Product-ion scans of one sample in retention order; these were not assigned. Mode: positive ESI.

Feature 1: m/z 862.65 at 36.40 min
mz: [226.95, 264.27, 265.28, 282.29, 283.32, 362.94, 490.52, 491.51, 502.51, 503.52, 504.52, 520.52, 520.60, 521.52, 522.53, 524.71, 666.50, 725.58, 726.58, 727.57, 844.64, 845.64]
intensity: [487, 4695, 997, 775, 288, 432, 554, 388, 1340, 952, 443, 10000, 277, 4331, 1052, 266, 343, 975, 332, 332, 587, 432]

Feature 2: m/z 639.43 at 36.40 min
mz: [101.08, 108.08, 121.01, 158.97, 184.08, 214.12, 225.69, 226.96, 255.24, 294.94, 311.15, 337.27, 362.95, 391.32, 443.87, 606.80, 637.89, 639.42]
intensity: [507, 463, 529, 573, 507, 441, 595, 661, 485, 485, 485, 485, 374, 374, 418, 529, 463, 10000]

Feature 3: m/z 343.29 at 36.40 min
mz: [93.07, 105.04, 107.08, 125.00, 152.08, 163.11, 175.11, 184.08, 185.08, 193.16, 209.22, 236.24, 240.23, 250.13, 256.28, 264.28, 277.18, 296.32, 301.15, 302.14, 341.22, 343.23]
intensity: [636, 520, 636, 1272, 578, 723, 723, 10000, 1849, 607, 693, 578, 983, 549, 636, 4248, 636, 607, 2081, 462, 491, 607]

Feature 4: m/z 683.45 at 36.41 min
mz: [76.55, 131.08, 133.09, 134.10, 135.29, 175.10, 177.12, 210.12, 226.96, 254.30, 265.11, 291.24, 316.19, 362.93, 373.20, 434.87, 521.16, 547.39, 583.87, 635.34, 666.49, 683.45]
intensity: [100, 110, 261, 220, 125, 100, 216, 100, 281, 100, 130, 140, 130, 105, 100, 105, 105, 95, 120, 115, 150, 10000]

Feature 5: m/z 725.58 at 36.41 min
mz: [104.11, 133.10, 146.99, 175.14, 177.12, 221.16, 291.24, 337.27, 362.95, 520.52, 542.51, 543.51, 544.51, 545.52, 659.89, 663.47, 666.50, 667.43, 667.51, 668.51, 669.51, 725.58]
intensity: [556, 423, 1947, 314, 375, 278, 338, 471, 278, 568, 5371, 2201, 399, 327, 314, 314, 10000, 290, 3047, 992, 423, 4136]

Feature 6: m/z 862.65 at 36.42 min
mz: [108.09, 226.96, 256.27, 264.28, 265.28, 282.29, 490.50, 498.92, 502.51, 503.51, 504.52, 520.52, 521.53, 522.53, 538.53, 543.49, 666.51, 667.49, 725.58, 726.57, 844.65, 845.63]
intensity: [435, 669, 529, 5259, 746, 591, 1042, 529, 1851, 560, 606, 10000, 4915, 700, 529, 435, 871, 435, 1104, 1384, 1415, 498]

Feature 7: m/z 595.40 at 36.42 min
mz: [75.33, 104.11, 115.09, 170.10, 184.08, 226.97, 315.16, 323.28, 337.28, 340.00, 341.28, 359.30, 371.33, 465.24, 525.31, 531.38, 591.42, 593.42, 593.51, 595.40, 595.53, 595.72]
intensity: [341, 1057, 753, 358, 341, 323, 341, 394, 341, 430, 251, 269, 305, 305, 609, 394, 358, 233, 323, 10000, 520, 251]

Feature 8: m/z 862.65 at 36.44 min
mz: [121.10, 219.31, 233.19, 252.06, 252.27, 264.27, 265.28, 266.28, 282.29, 283.29, 502.51, 503.52, 504.58, 505.52, 520.52, 521.52, 522.53, 666.52, 725.58, 726.58, 844.63, 845.65]
intensity: [385, 413, 344, 385, 495, 5693, 1073, 482, 908, 482, 1870, 1733, 358, 454, 10000, 4182, 1678, 564, 1472, 674, 1210, 578]

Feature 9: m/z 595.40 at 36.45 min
mz: [48.90, 54.45, 97.10, 104.11, 105.11, 125.00, 158.97, 159.07, 210.20, 226.96, 236.91, 256.05, 301.15, 317.11, 323.28, 341.29, 342.29, 372.34, 526.32, 565.64, 593.53, 595.40]
intensity: [614, 702, 731, 1082, 555, 731, 585, 555, 614, 1024, 585, 555, 555, 555, 614, 994, 818, 555, 731, 614, 555, 10000]

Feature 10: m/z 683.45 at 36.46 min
mz: [127.16, 134.09, 175.10, 177.12, 184.08, 191.11, 193.13, 216.93, 226.96, 244.48, 255.24, 265.98, 292.24, 381.31, 415.04, 584.42, 640.50, 666.71, 680.51, 681.51, 683.45, 683.58]
intensity: [102, 97, 126, 169, 97, 102, 111, 111, 358, 121, 135, 102, 179, 111, 102, 102, 116, 111, 102, 102, 10000, 135]

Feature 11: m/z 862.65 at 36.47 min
mz: [158.98, 226.95, 247.26, 264.28, 265.28, 282.29, 402.32, 502.51, 503.51, 504.52, 520.52, 521.53, 522.53, 523.54, 538.54, 666.49, 682.57, 683.59, 725.58, 726.60, 844.65, 845.65]
intensity: [318, 331, 502, 4309, 1456, 833, 318, 1885, 1371, 379, 10000, 4578, 1763, 661, 331, 930, 502, 404, 1775, 722, 539, 343]

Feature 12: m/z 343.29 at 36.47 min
mz: [105.04, 118.04, 163.08, 173.43, 184.08, 185.08, 194.75, 236.25, 240.24, 256.27, 257.28, 258.20, 264.22, 264.28, 265.28, 301.15, 302.15, 307.27, 314.20, 341.33, 341.39]
intensity: [1000, 528, 555, 611, 10000, 1139, 583, 611, 889, 500, 472, 667, 555, 3638, 1417, 4084, 1500, 639, 583, 555, 695]

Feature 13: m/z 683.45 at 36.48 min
mz: [48.34, 108.03, 158.97, 177.12, 179.13, 209.12, 221.14, 222.15, 226.96, 238.91, 276.24, 283.27, 290.31, 291.24, 335.27, 341.20, 362.93, 362.97, 527.30, 542.51, 683.45, 683.66]
intensity: [109, 118, 207, 133, 94, 74, 113, 123, 281, 94, 109, 178, 113, 84, 104, 109, 79, 109, 94, 79, 10000, 192]

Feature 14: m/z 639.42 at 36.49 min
mz: [104.11, 126.14, 153.01, 158.97, 216.93, 226.96, 227.96, 242.93, 255.24, 265.16, 309.29, 310.28, 365.14, 375.95, 391.32, 405.27, 453.30, 636.49, 637.57, 639.42, 639.55, 639.62]
intensity: [195, 162, 170, 292, 170, 179, 179, 203, 601, 162, 568, 292, 219, 179, 300, 170, 170, 162, 162, 10000, 260, 308]

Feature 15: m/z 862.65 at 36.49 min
mz: [206.14, 264.27, 264.32, 265.28, 282.29, 283.29, 490.51, 502.51, 503.52, 504.53, 505.52, 520.52, 521.53, 522.53, 523.53, 658.86, 666.51, 725.57, 726.57, 844.63, 845.64, 846.65]
intensity: [380, 6279, 498, 708, 564, 380, 891, 1140, 629, 551, 406, 10000, 3198, 786, 498, 341, 393, 1232, 812, 551, 721, 419]

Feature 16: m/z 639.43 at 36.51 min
mz: [122.07, 158.97, 174.95, 184.07, 213.16, 226.96, 248.21, 255.24, 256.24, 283.27, 285.27, 294.95, 301.14, 309.29, 310.30, 365.15, 366.15, 463.32, 471.00, 594.26, 612.78, 639.43]
intensity: [119, 233, 130, 114, 104, 254, 119, 238, 104, 135, 104, 109, 171, 259, 130, 161, 114, 109, 114, 119, 150, 10000]

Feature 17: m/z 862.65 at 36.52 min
mz: [175.49, 177.11, 247.24, 256.27, 264.27, 265.28, 282.29, 490.51, 502.51, 503.51, 504.52, 520.52, 520.60, 521.53, 522.53, 523.54, 666.50, 682.58, 725.57, 726.58, 727.57, 844.64]
intensity: [259, 323, 410, 475, 4014, 1445, 787, 669, 2698, 679, 259, 10000, 280, 4165, 421, 442, 270, 388, 1284, 615, 280, 626]

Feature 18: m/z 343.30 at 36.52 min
mz: [53.42, 54.34, 97.10, 104.92, 123.49, 149.13, 157.26, 160.51, 162.95, 163.08, 184.08, 185.08, 244.89, 256.27, 257.28, 264.27, 265.28, 266.29, 301.15, 319.17, 343.23, 343.33]
intensity: [687, 657, 627, 627, 657, 567, 597, 597, 597, 597, 10000, 597, 746, 717, 865, 4387, 2059, 597, 4985, 776, 806, 776]

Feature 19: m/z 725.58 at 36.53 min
mz: [104.10, 137.10, 146.98, 164.99, 184.07, 196.03, 221.14, 226.96, 370.13, 503.47, 520.53, 526.30, 542.51, 543.51, 544.52, 598.55, 653.43, 666.50, 667.51, 668.52, 708.71, 725.57]
intensity: [326, 326, 1985, 419, 403, 326, 326, 450, 326, 450, 837, 1008, 6250, 2170, 574, 388, 341, 10000, 4016, 790, 341, 5645]

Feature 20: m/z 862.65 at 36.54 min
mz: [183.18, 226.96, 252.27, 264.27, 265.28, 282.29, 355.25, 490.52, 491.51, 502.51, 503.51, 520.52, 520.69, 521.53, 522.52, 539.56, 667.49, 725.57, 726.58, 727.61, 844.63, 845.64]
intensity: [302, 591, 906, 6641, 880, 459, 302, 499, 630, 3359, 643, 10000, 367, 4211, 1102, 433, 354, 1378, 486, 394, 367, 551]

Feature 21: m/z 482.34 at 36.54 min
mz: [98.98, 100.75, 109.10, 111.12, 123.12, 125.00, 141.17, 155.01, 169.08, 173.03, 216.08, 227.21, 230.92, 267.28, 301.16, 310.32, 311.32, 341.31, 342.20, 342.32, 343.32, 396.23]
intensity: [888, 426, 409, 355, 551, 462, 373, 1261, 426, 586, 373, 355, 355, 746, 391, 1030, 622, 10000, 497, 3074, 781, 479]

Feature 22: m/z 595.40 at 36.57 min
mz: [74.73, 103.75, 104.11, 167.99, 170.10, 187.10, 192.11, 199.10, 212.10, 248.23, 271.16, 306.31, 324.26, 359.31, 465.25, 466.24, 526.30, 526.41, 527.29, 527.33, 579.38, 595.40]
intensity: [492, 391, 747, 764, 374, 323, 374, 391, 356, 424, 391, 340, 356, 323, 1002, 306, 2920, 424, 696, 611, 391, 10000]

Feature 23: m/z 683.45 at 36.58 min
mz: [121.06, 134.09, 135.10, 158.97, 163.08, 199.13, 213.19, 226.96, 239.07, 292.24, 293.25, 335.26, 336.27, 372.97, 393.19, 458.85, 487.29, 618.52, 643.53, 683.45]
intensity: [255, 282, 296, 443, 255, 282, 269, 753, 282, 457, 228, 282, 269, 255, 269, 269, 417, 336, 269, 10000]

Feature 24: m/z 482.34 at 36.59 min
mz: [52.89, 95.09, 98.99, 109.10, 123.12, 127.15, 155.01, 155.74, 173.03, 207.22, 216.07, 237.93, 267.27, 285.29, 294.65, 310.32, 311.32, 339.98, 341.31, 342.28, 342.32, 343.32]
intensity: [220, 449, 339, 1118, 357, 211, 871, 202, 651, 229, 367, 257, 202, 257, 211, 1219, 550, 202, 10000, 220, 2283, 1118]

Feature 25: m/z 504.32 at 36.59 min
mz: [120.97, 146.00, 147.10, 164.01, 165.01, 178.00, 194.64, 195.01, 264.27, 265.30, 308.31, 341.31, 342.32, 381.31, 443.26, 444.27, 461.28, 461.39, 462.28, 463.28, 504.33, 504.37]
intensity: [1584, 1025, 350, 1107, 431, 280, 291, 1469, 606, 315, 280, 4814, 933, 1014, 1865, 350, 10000, 315, 3135, 757, 746, 1072]

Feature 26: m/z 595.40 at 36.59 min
mz: [104.11, 105.07, 115.09, 167.99, 186.00, 220.98, 228.14, 243.13, 270.24, 309.14, 315.14, 317.19, 393.26, 465.24, 466.25, 526.30, 526.56, 527.31, 592.43, 593.52, 595.40, 595.48]
intensity: [424, 201, 212, 413, 222, 222, 201, 254, 201, 254, 254, 212, 170, 508, 286, 1302, 212, 572, 212, 148, 10000, 286]

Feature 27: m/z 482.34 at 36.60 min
mz: [109.10, 124.02, 155.01, 156.02, 173.03, 216.07, 267.27, 285.29, 286.29, 310.32, 311.33, 312.64, 341.31, 342.32, 343.32, 480.56]
intensity: [492, 271, 1115, 344, 238, 336, 361, 238, 295, 1066, 287, 229, 10000, 1853, 492, 467]

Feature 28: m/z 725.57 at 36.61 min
mz: [104.11, 110.13, 131.57, 133.09, 146.99, 179.11, 186.08, 295.21, 362.94, 371.24, 397.29, 520.53, 526.30, 542.50, 543.51, 544.53, 666.50, 667.50, 668.22, 668.50, 725.58, 725.79]
intensity: [537, 302, 288, 577, 1154, 288, 328, 275, 288, 302, 288, 406, 1088, 5859, 2097, 485, 10000, 4312, 302, 1154, 4207, 288]

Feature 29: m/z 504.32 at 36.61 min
mz: [120.97, 146.00, 164.01, 176.99, 195.01, 264.27, 341.31, 342.32, 381.31, 443.26, 444.27, 461.28, 462.28, 463.28, 501.36, 504.31, 504.37]
intensity: [1533, 408, 704, 388, 1395, 375, 3171, 842, 395, 1158, 493, 10000, 2428, 493, 211, 211, 961]

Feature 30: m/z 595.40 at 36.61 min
mz: [104.11, 116.06, 129.99, 167.98, 177.12, 186.08, 214.12, 226.97, 231.10, 312.29, 317.09, 317.12, 319.23, 370.06, 465.25, 466.25, 478.36, 526.30, 527.31, 528.30, 595.40, 595.55]
intensity: [531, 250, 208, 354, 198, 240, 198, 198, 208, 229, 208, 250, 208, 208, 1261, 323, 198, 1302, 583, 271, 10000, 167]

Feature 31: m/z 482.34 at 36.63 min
mz: [98.99, 109.10, 111.12, 123.12, 124.02, 155.01, 173.02, 198.06, 216.06, 249.26, 285.28, 310.32, 311.32, 341.31, 342.32, 343.32]
intensity: [345, 292, 330, 269, 261, 622, 683, 507, 683, 215, 307, 1504, 253, 10000, 3015, 353]

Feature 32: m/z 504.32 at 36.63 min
mz: [120.97, 125.78, 146.00, 164.01, 177.00, 195.01, 341.31, 341.37, 342.32, 343.32, 363.30, 367.33, 381.31, 382.31, 383.31, 443.26, 444.27, 461.28, 462.28, 463.28, 504.32, 504.37]
intensity: [1644, 216, 671, 641, 411, 1506, 4182, 224, 1110, 267, 360, 267, 526, 396, 231, 1774, 606, 10000, 2827, 404, 541, 1010]

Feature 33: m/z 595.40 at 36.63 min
mz: [104.11, 108.09, 112.05, 167.99, 178.13, 184.07, 200.11, 228.21, 317.13, 318.16, 420.90, 464.81, 465.25, 467.27, 468.29, 509.28, 526.30, 527.30, 528.31, 547.40, 595.32, 595.40]
intensity: [192, 162, 154, 192, 154, 185, 154, 154, 208, 177, 169, 169, 700, 169, 162, 285, 1346, 854, 154, 192, 177, 10000]

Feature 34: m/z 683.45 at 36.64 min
mz: [104.11, 129.09, 178.12, 226.96, 265.19, 281.25, 331.24, 391.34, 487.29, 502.50, 546.36, 584.41, 667.51, 683.45]
intensity: [453, 453, 734, 1080, 497, 648, 432, 410, 648, 410, 410, 410, 410, 10000]

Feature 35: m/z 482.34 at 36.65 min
mz: [98.99, 109.10, 111.12, 142.03, 155.01, 173.03, 198.06, 227.21, 267.27, 310.32, 311.32, 341.31, 342.32, 343.32]
intensity: [362, 335, 268, 268, 1039, 429, 416, 335, 583, 1770, 462, 10000, 2661, 516]

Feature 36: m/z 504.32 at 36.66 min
mz: [120.97, 146.00, 164.01, 177.00, 195.01, 257.98, 264.27, 341.31, 342.32, 343.32, 363.30, 381.31, 443.26, 444.27, 461.28, 462.28, 463.28, 504.32, 504.38]
intensity: [1754, 527, 679, 448, 2656, 202, 375, 3596, 903, 426, 498, 635, 1553, 339, 10000, 2418, 433, 209, 996]

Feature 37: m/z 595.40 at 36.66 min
mz: [104.11, 105.11, 158.97, 167.98, 184.08, 186.00, 208.00, 226.96, 289.92, 301.14, 315.20, 457.28, 465.25, 466.25, 467.29, 526.21, 526.30, 527.31, 592.52, 593.51, 595.40, 595.52]
intensity: [163, 170, 291, 475, 170, 142, 163, 142, 156, 170, 149, 170, 724, 312, 142, 305, 1433, 596, 192, 163, 10000, 163]

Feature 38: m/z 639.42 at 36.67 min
mz: [97.10, 134.10, 137.02, 170.12, 184.07, 221.15, 255.24, 281.25, 283.27, 292.25, 309.28, 310.29, 311.30, 391.33, 583.43, 639.18, 639.42, 639.59]
intensity: [53, 55, 53, 51, 65, 51, 169, 94, 138, 51, 293, 83, 71, 63, 59, 67, 10000, 173]

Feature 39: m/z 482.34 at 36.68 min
mz: [95.09, 98.99, 109.10, 124.02, 155.01, 173.02, 198.05, 216.06, 268.28, 310.32, 311.32, 341.20, 341.31, 342.32, 343.32]
intensity: [544, 362, 283, 370, 739, 428, 449, 341, 239, 2333, 391, 203, 10000, 2573, 703]

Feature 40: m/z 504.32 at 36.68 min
mz: [120.97, 146.00, 164.01, 195.01, 264.28, 341.31, 342.32, 363.29, 381.31, 382.31, 443.26, 444.28, 461.27, 462.28, 463.28, 504.37]
intensity: [1705, 480, 616, 1164, 250, 4661, 684, 230, 1028, 304, 1650, 413, 10000, 2023, 684, 961]

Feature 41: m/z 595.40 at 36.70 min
mz: [104.11, 133.09, 167.98, 201.12, 211.04, 220.96, 226.95, 243.12, 258.16, 267.12, 292.24, 296.16, 348.27, 355.08, 465.25, 465.35, 466.23, 508.28, 526.30, 527.30, 595.40, 595.62]
intensity: [215, 77, 123, 111, 104, 77, 142, 111, 96, 88, 81, 104, 77, 81, 380, 81, 107, 77, 1006, 188, 10000, 119]

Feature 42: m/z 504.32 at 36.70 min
mz: [47.35, 120.97, 146.00, 164.01, 177.00, 195.01, 196.01, 228.97, 264.27, 341.31, 341.91, 342.31, 363.30, 381.31, 382.31, 443.26, 444.26, 461.28, 462.28, 463.28, 504.32, 504.37]
intensity: [208, 1103, 624, 506, 624, 1619, 362, 217, 389, 4619, 262, 1058, 244, 651, 380, 1727, 434, 10000, 3372, 624, 615, 931]

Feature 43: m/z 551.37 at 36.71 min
mz: [68.76, 104.11, 113.06, 120.45, 149.13, 184.08, 186.00, 200.95, 226.96, 251.12, 341.30, 379.18, 432.37, 487.34, 489.29, 493.30, 551.37, 551.65]
intensity: [304, 636, 304, 318, 318, 1328, 304, 291, 263, 277, 263, 221, 304, 208, 221, 263, 10000, 623]

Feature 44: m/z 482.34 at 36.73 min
mz: [97.10, 98.99, 109.10, 111.12, 123.12, 124.02, 127.15, 137.14, 142.03, 155.01, 173.03, 174.03, 198.06, 216.07, 267.28, 285.29, 310.32, 311.32, 341.31, 342.32, 343.33, 480.56]
intensity: [261, 468, 342, 279, 297, 360, 540, 297, 450, 990, 567, 234, 423, 414, 270, 324, 1161, 405, 10000, 2233, 405, 360]

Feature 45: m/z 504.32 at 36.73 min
mz: [109.10, 120.97, 135.01, 146.00, 164.01, 164.04, 177.00, 195.01, 196.01, 264.27, 341.31, 342.32, 363.31, 381.31, 443.26, 444.26, 461.28, 462.28, 463.28, 464.28, 504.33, 504.37]
intensity: [341, 1157, 284, 569, 388, 246, 417, 1317, 246, 493, 3972, 483, 322, 682, 1157, 388, 10000, 2000, 284, 275, 294, 464]

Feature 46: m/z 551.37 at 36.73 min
mz: [104.11, 105.07, 146.98, 156.08, 170.10, 184.08, 194.05, 200.10, 209.05, 300.29, 331.18, 342.31, 379.43, 428.35, 456.50, 488.30, 489.29, 520.36, 549.51, 551.31, 551.37, 551.65]
intensity: [302, 403, 277, 239, 290, 793, 239, 277, 302, 252, 252, 441, 315, 277, 252, 403, 680, 315, 277, 277, 10000, 630]

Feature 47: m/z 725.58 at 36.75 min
mz: [99.05, 126.10, 133.09, 146.98, 166.06, 177.12, 226.96, 244.17, 270.98, 341.07, 437.35, 490.59, 520.51, 526.30, 542.50, 543.51, 544.51, 666.50, 667.50, 668.50, 669.50, 725.58]
intensity: [340, 421, 405, 1586, 340, 340, 1116, 388, 340, 356, 356, 356, 615, 793, 6973, 2054, 906, 10000, 6021, 1376, 437, 7881]

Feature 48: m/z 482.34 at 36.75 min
mz: [68.50, 98.99, 109.11, 122.11, 123.12, 137.30, 144.07, 147.07, 155.01, 165.17, 173.03, 227.21, 285.29, 310.32, 311.32, 318.17, 319.35, 340.18, 341.31, 342.31, 345.25, 480.56]
intensity: [343, 470, 317, 292, 267, 343, 355, 267, 647, 267, 432, 330, 343, 1155, 432, 305, 292, 279, 10000, 3667, 279, 419]

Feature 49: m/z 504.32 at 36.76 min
mz: [109.10, 120.97, 146.00, 164.01, 177.00, 195.01, 219.20, 264.27, 265.28, 287.30, 341.31, 342.32, 381.18, 381.31, 382.31, 443.26, 444.26, 461.10, 461.27, 462.28, 463.28, 504.37]
intensity: [304, 1204, 992, 542, 952, 1720, 344, 714, 436, 304, 3440, 900, 555, 793, 436, 1428, 886, 357, 10000, 2739, 555, 582]

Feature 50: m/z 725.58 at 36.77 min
mz: [82.88, 104.11, 146.99, 157.12, 177.12, 206.06, 226.96, 247.22, 291.26, 337.28, 520.52, 526.30, 542.50, 543.51, 544.51, 546.36, 666.33, 666.50, 667.50, 668.51, 725.45, 725.57]
intensity: [465, 465, 2345, 483, 759, 638, 966, 431, 534, 534, 586, 673, 5464, 3879, 690, 414, 431, 10000, 4155, 1931, 500, 6860]

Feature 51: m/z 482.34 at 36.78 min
mz: [99.12, 128.97, 134.61, 137.14, 139.15, 155.02, 173.03, 174.03, 216.07, 227.20, 247.25, 282.31, 286.29, 306.80, 310.32, 311.31, 341.31, 342.32, 343.32, 343.36, 480.31, 480.56]
intensity: [662, 548, 548, 525, 525, 708, 502, 479, 479, 525, 548, 479, 662, 594, 1963, 776, 10000, 3401, 822, 525, 479, 822]

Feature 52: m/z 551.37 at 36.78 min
mz: [104.13, 104.99, 106.11, 109.48, 128.96, 147.98, 155.01, 177.50, 184.08, 185.08, 200.11, 211.05, 221.07, 298.33, 342.32, 379.17, 489.30, 536.43, 548.44, 551.37, 551.53, 551.65]
intensity: [205, 205, 273, 195, 195, 205, 195, 234, 1758, 293, 195, 205, 205, 205, 400, 332, 820, 225, 254, 10000, 225, 703]

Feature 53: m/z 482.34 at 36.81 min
mz: [123.12, 124.12, 142.03, 155.02, 163.11, 165.17, 173.03, 227.20, 238.20, 267.27, 267.30, 270.40, 309.77, 310.31, 311.32, 314.23, 339.21, 341.31, 341.76, 342.31, 466.38, 480.56]
intensity: [641, 897, 673, 833, 609, 801, 577, 449, 673, 865, 609, 609, 737, 1571, 930, 801, 545, 10000, 449, 2179, 609, 1538]

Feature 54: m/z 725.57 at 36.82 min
mz: [146.99, 184.08, 206.06, 219.14, 226.96, 265.96, 297.18, 337.34, 362.93, 385.19, 430.93, 487.30, 520.52, 542.50, 543.51, 544.50, 666.50, 667.50, 668.51, 669.49, 725.58, 725.73]
intensity: [2090, 424, 410, 369, 683, 410, 355, 341, 451, 328, 341, 328, 396, 4495, 3101, 437, 10000, 4138, 697, 369, 7607, 328]

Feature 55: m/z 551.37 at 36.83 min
mz: [47.73, 122.07, 125.01, 136.16, 146.99, 156.08, 183.73, 184.08, 184.11, 184.95, 185.08, 209.07, 210.06, 244.13, 260.13, 394.69, 464.32, 476.35, 489.29, 549.61, 551.37, 551.64]
intensity: [169, 169, 330, 203, 194, 177, 169, 1344, 203, 186, 177, 203, 211, 177, 211, 177, 194, 177, 507, 211, 10000, 414]

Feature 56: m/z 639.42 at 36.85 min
mz: [104.11, 109.11, 131.07, 135.74, 146.98, 153.00, 160.98, 177.12, 232.91, 255.24, 281.25, 309.29, 311.31, 375.27, 487.29, 487.39, 513.30, 535.29, 542.51, 546.36, 639.23, 639.43]
intensity: [532, 254, 266, 338, 447, 266, 254, 242, 266, 290, 423, 629, 242, 266, 798, 242, 266, 266, 302, 726, 363, 10000]

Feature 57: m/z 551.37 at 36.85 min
mz: [104.11, 105.32, 111.04, 146.98, 158.97, 169.10, 184.08, 260.12, 264.94, 284.27, 321.14, 343.33, 379.18, 481.76, 488.30, 489.31, 512.75, 549.35, 549.82, 551.37, 551.64, 551.73]
intensity: [150, 164, 171, 185, 193, 157, 1213, 150, 178, 150, 150, 164, 264, 157, 193, 328, 178, 150, 150, 10000, 214, 150]

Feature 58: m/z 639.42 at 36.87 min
mz: [61.24, 90.07, 104.10, 115.09, 133.09, 137.01, 145.96, 166.10, 206.15, 226.96, 253.22, 255.24, 292.25, 362.95, 365.14, 407.34, 487.30, 542.50, 543.51, 572.37, 583.44, 639.42]
intensity: [348, 348, 902, 364, 396, 332, 348, 411, 348, 696, 380, 1218, 332, 316, 522, 506, 348, 522, 728, 332, 348, 10000]

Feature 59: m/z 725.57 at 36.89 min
mz: [119.09, 146.99, 167.00, 184.08, 200.95, 206.06, 264.28, 309.25, 337.29, 377.28, 520.52, 542.50, 543.51, 544.51, 546.37, 666.28, 666.50, 667.07, 667.50, 668.50, 669.52, 725.57]
intensity: [525, 1848, 467, 817, 506, 662, 486, 447, 584, 506, 525, 7666, 2705, 739, 642, 506, 10000, 603, 6421, 467, 584, 7842]

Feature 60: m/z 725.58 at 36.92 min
mz: [106.12, 146.98, 147.99, 206.05, 226.96, 337.11, 381.24, 453.19, 459.85, 503.51, 542.50, 543.51, 544.51, 546.36, 552.94, 583.53, 666.50, 667.50, 668.51, 669.50, 707.54, 725.57]
intensity: [286, 2510, 273, 442, 754, 325, 377, 312, 286, 273, 7646, 2379, 975, 299, 325, 273, 10000, 3889, 1288, 286, 299, 4460]

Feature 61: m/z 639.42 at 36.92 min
mz: [78.76, 104.11, 135.09, 146.99, 207.99, 226.96, 235.99, 245.15, 255.24, 283.26, 301.15, 309.29, 311.30, 366.14, 391.32, 437.92, 485.02, 487.30, 488.29, 542.51, 543.50, 639.42]
intensity: [561, 790, 457, 416, 416, 1227, 395, 395, 416, 333, 416, 1019, 437, 312, 416, 457, 395, 374, 416, 312, 686, 10000]

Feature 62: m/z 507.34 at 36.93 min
mz: [97.07, 107.09, 135.11, 142.06, 153.12, 171.14, 195.01, 199.10, 232.12, 243.57, 259.11, 266.28, 309.29, 314.29, 347.11, 365.28, 449.23, 461.28, 479.25, 505.55, 507.34, 507.44]
intensity: [210, 210, 231, 441, 294, 231, 199, 199, 252, 241, 210, 231, 388, 220, 199, 294, 199, 294, 220, 210, 10000, 189]

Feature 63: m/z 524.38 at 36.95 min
mz: [51.16, 62.84, 79.42, 79.60, 104.11, 105.11, 125.00, 184.08, 185.08, 200.04, 211.14, 258.12, 274.00, 299.29, 339.30, 341.31, 357.19, 381.27, 489.24, 489.30, 522.61, 524.38]
intensity: [243, 224, 308, 215, 4233, 346, 327, 10000, 589, 224, 299, 392, 206, 215, 477, 411, 318, 262, 234, 299, 1168, 1327]

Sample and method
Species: Homo sapiens
Acquired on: maXis
This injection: material: sputum; method: maXis instrument, HPLC; clinical group: non-CF healthy
Dataset: CF sputum HPLC CF v non-CF maxis
MassIVE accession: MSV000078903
